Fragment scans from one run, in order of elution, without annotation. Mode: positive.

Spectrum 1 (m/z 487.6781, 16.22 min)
**INTENSE (above 20% of base peak)** 264.060 305.099 315.206 401.204 407.295 415.183 426.263 428.323 429.319 441.286 443.355 469.348 470.265 471.271

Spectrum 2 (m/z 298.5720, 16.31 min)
**INTENSE (above 20% of base peak)** 179.959 187.116 213.241 231.022 243.022 262.197 268.270 279.209 280.290 280.897
**MODERATE (5-20%)** 225.114
**FAINT (below 5%)** 252.893

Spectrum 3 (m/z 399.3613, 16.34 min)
**INTENSE (above 20% of base peak)** 147.025 198.981 217.104 296.252 299.074 311.135 311.349 341.274 353.129 379.253
**MODERATE (5-20%)** 298.205 343.143 363.220 383.182

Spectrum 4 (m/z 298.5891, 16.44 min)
**INTENSE (above 20% of base peak)** 108.986 170.984 249.022 264.209 268.257 270.272 280.166
**MODERATE (5-20%)** 146.924 216.954 252.116 262.083
**FAINT (below 5%)** 172.954

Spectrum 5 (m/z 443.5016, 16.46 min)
**INTENSE (above 20% of base peak)** 226.876 261.089 306.833 385.316 397.285 423.373 425.221 425.446 427.241 441.380
**MODERATE (5-20%)** 185.044 217.165 311.157 399.175

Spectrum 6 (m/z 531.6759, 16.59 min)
**INTENSE (above 20% of base peak)** 349.175 392.140 397.108 411.244 420.182 445.292 451.384 462.991 473.266 485.238 487.213 513.309 514.319 515.277

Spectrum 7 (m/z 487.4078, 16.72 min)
**INTENSE (above 20% of base peak)** 301.221 305.128 315.025 429.296 430.235 440.264 441.206 443.292 445.158 467.391 469.403 470.105 471.361 485.277

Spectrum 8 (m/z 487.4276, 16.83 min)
**INTENSE (above 20% of base peak)** 245.189 264.093 265.178 303.124 305.068 315.126 426.406 428.188 429.203 430.288 441.187 468.417 471.254 485.381

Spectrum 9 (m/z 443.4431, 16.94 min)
**INTENSE (above 20% of base peak)** 261.068 311.147 315.084 385.237 397.197 399.200 441.332
**MODERATE (5-20%)** 306.791 367.147 371.338 382.255 383.098 395.310 426.265

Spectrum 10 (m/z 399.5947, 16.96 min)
**INTENSE (above 20% of base peak)** 147.038 199.015 217.051 296.321 299.016 311.182 311.320 341.196 354.192 355.108
**MODERATE (5-20%)** 142.985 299.181 310.359 353.291

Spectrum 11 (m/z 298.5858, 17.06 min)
**INTENSE (above 20% of base peak)** 195.155 198.928 252.084 279.022
**FAINT (below 5%)** 252.824

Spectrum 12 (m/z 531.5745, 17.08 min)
**INTENSE (above 20% of base peak)** 275.047 349.187 473.341 474.280 475.377 483.482 485.265 514.315 515.140 529.330
**MODERATE (5-20%)** 445.189 468.398 471.237 486.303

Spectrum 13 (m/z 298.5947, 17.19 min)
**INTENSE (above 20% of base peak)** 138.960 186.084 252.117 268.209
**MODERATE (5-20%)** 147.017 229.955 251.772 256.167

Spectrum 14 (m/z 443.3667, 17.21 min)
**INTENSE (above 20% of base peak)** 261.113 271.098 306.873 311.228 373.120 384.292 385.308 389.029 397.168 399.217 423.208 425.273 427.215 441.400

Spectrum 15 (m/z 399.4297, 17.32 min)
**INTENSE (above 20% of base peak)** 147.004 198.954 217.026 299.060 300.182 311.225 341.216 341.420 353.348 355.068 382.394 383.289
**MODERATE (5-20%)** 340.397 353.172

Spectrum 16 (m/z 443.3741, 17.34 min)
**INTENSE (above 20% of base peak)** 213.063 247.111 261.047 306.795 367.271 385.231 387.234 396.308 397.198 398.094 399.070 423.236 427.135 441.297

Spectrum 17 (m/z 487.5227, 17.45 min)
**INTENSE (above 20% of base peak)** 264.178 278.167 305.073 315.165 333.276 367.238 429.284 441.095 443.196 445.214 468.180 469.208 471.288 485.313

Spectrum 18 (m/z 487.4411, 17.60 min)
**INTENSE (above 20% of base peak)** 264.084 305.095 315.199 317.759 429.280 430.364 440.837 441.135 443.211 467.419 468.278 469.345 471.227 485.348

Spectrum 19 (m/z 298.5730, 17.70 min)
**INTENSE (above 20% of base peak)** 199.022 200.241 201.178 239.084 241.147 252.147 254.021 268.146 278.273 279.960 280.710 282.335
**MODERATE (5-20%)** 165.958 185.022

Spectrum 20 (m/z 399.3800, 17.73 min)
**INTENSE (above 20% of base peak)** 147.095 199.063 279.061 294.118 296.325 299.183 311.256 327.154 341.131 371.898 380.416 381.129 382.210
**MODERATE (5-20%)** 376.063

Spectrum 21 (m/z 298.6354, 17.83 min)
**INTENSE (above 20% of base peak)** 116.109 130.115 180.959 198.897 253.116 275.897 279.078 280.042 286.931
**MODERATE (5-20%)** 268.208 285.084 291.772 292.774
**FAINT (below 5%)** 225.019

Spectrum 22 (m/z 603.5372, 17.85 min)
**INTENSE (above 20% of base peak)** 265.278 419.193 473.335 557.053 557.338 579.288 580.282 581.129 584.113 585.418 586.634 588.314 592.372 601.388

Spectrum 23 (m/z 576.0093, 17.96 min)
**INTENSE (above 20% of base peak)** 245.207 313.300 320.282 405.185 501.439 532.112 535.170 554.243 554.800 556.232 557.196 557.518 559.355 574.414

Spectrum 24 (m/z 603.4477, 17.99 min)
**INTENSE (above 20% of base peak)** 265.225 339.179 517.538 529.455 533.741 535.461 546.364 561.373 583.533 584.050 584.499 587.360 594.155 601.513

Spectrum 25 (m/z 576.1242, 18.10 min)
**INTENSE (above 20% of base peak)** 165.135 282.061 305.022 393.148 413.218 475.254 495.329 530.171 534.149 550.118 553.172 555.102 556.447 557.383

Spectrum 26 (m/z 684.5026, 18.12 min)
**INTENSE (above 20% of base peak)** 429.044 430.024 666.649 667.612
**MODERATE (5-20%)** 210.105 268.928 282.229 355.011 430.999 648.549 651.616 658.617 664.718 682.448

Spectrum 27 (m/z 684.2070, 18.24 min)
**INTENSE (above 20% of base peak)** 429.048 666.609 667.728
**MODERATE (5-20%)** 228.075 355.015 358.918 383.709 429.891 605.294 639.293 648.667 649.584 666.796 668.259

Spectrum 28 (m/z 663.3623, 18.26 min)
**INTENSE (above 20% of base peak)** 495.208 543.369 551.331 552.272 607.329 608.275
**MODERATE (5-20%)** 336.135 496.186 549.248 584.361 639.867 644.021 644.308 661.491

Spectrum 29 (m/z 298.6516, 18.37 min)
**INTENSE (above 20% of base peak)** 111.084 179.928 197.964 199.936 229.241 274.115 279.159 280.142 281.218 281.897 289.799
**MODERATE (5-20%)** 133.053 137.141 263.213

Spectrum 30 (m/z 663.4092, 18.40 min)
**INTENSE (above 20% of base peak)** 543.354 544.319 551.234 607.264
**MODERATE (5-20%)** 336.133 495.257 545.334 549.245 552.285 608.258
**FAINT (below 5%)** 223.134 551.465 583.339 647.224

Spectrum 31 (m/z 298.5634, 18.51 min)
**INTENSE (above 20% of base peak)** 198.897 199.214 200.013 217.932 229.196 245.288 253.076 256.211 268.917 273.695 278.772 279.165 280.249 287.074

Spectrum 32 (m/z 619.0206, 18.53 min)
**INTENSE (above 20% of base peak)** 499.334 500.368
**MODERATE (5-20%)** 515.270 539.270 572.364
**FAINT (below 5%)** 455.212 480.085 501.383 528.095 557.568 572.952 587.092 599.546 600.365

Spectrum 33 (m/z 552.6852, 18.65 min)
**INTENSE (above 20% of base peak)** 359.895 361.859 491.020 491.775 493.387
**MODERATE (5-20%)** 362.781 473.269 490.177 492.043 493.680 522.535 523.306 523.588 523.862

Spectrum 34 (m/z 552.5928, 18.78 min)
**INTENSE (above 20% of base peak)** 361.853 491.051 491.391 492.853 523.629
**MODERATE (5-20%)** 359.895 362.890 473.362 473.962 490.381 493.298 493.566 495.098 530.645

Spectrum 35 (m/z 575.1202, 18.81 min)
**INTENSE (above 20% of base peak)** 455.261 513.678 514.694 527.714 528.533 528.739 529.929 533.642 550.154 553.008
**MODERATE (5-20%)** 495.419 513.124 528.100 538.118

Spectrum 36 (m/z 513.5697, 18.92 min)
**INTENSE (above 20% of base peak)** 468.798 472.803 473.990 475.341 485.726 488.456 489.301 492.312 492.912 493.816 494.302 503.258 505.884 510.420

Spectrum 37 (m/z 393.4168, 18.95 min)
**INTENSE (above 20% of base peak)** 251.153 267.137 268.179 269.124 335.156 350.909 376.260
**MODERATE (5-20%)** 211.049 322.147 367.773 373.959 374.928 375.234 377.113

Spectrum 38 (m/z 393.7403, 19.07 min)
**INTENSE (above 20% of base peak)** 251.146 267.134 268.159 269.168
**MODERATE (5-20%)** 121.053 199.095 237.058 240.972 280.113 307.254 309.240 311.161 335.207 375.114

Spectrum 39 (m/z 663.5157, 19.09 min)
**INTENSE (above 20% of base peak)** 495.191 551.212 552.243 607.309 608.270
**MODERATE (5-20%)** 337.241 462.116 494.995 496.175 551.379 554.459 597.460 648.115 655.429

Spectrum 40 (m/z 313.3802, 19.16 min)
**INTENSE (above 20% of base peak)** 139.084 156.084 197.022 201.116 211.084 218.991 237.240 240.209 253.077 257.264 265.960 279.303 296.248 309.740

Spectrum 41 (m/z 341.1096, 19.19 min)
**INTENSE (above 20% of base peak)** 109.021 121.119 163.212 186.147 217.115 239.197 247.177 253.214 265.137 283.102 285.145 303.783 321.222 322.133

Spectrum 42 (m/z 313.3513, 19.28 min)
**INTENSE (above 20% of base peak)** 109.108 111.147 123.147 173.867 175.147 219.147 236.928 277.084 293.287 295.722 299.709 303.991 308.803 309.991

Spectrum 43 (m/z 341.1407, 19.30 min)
**INTENSE (above 20% of base peak)** 137.086 149.198 211.240 231.162 257.713 260.084 265.181 266.147 285.866 294.795 295.803 302.919 318.365 322.177

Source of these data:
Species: Fungi
Instrument: amaZon X
Preparation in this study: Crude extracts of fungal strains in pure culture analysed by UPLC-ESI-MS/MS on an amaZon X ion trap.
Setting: root endosphere isolate
Material: crude extract of pure fungal culture
Method: UPLC-ESI-MS/MS, amaZon X
Study: Metabolomics-based chemotaxonomy of root endophytic fungi - UPLC-ESI-MS/MS dataset
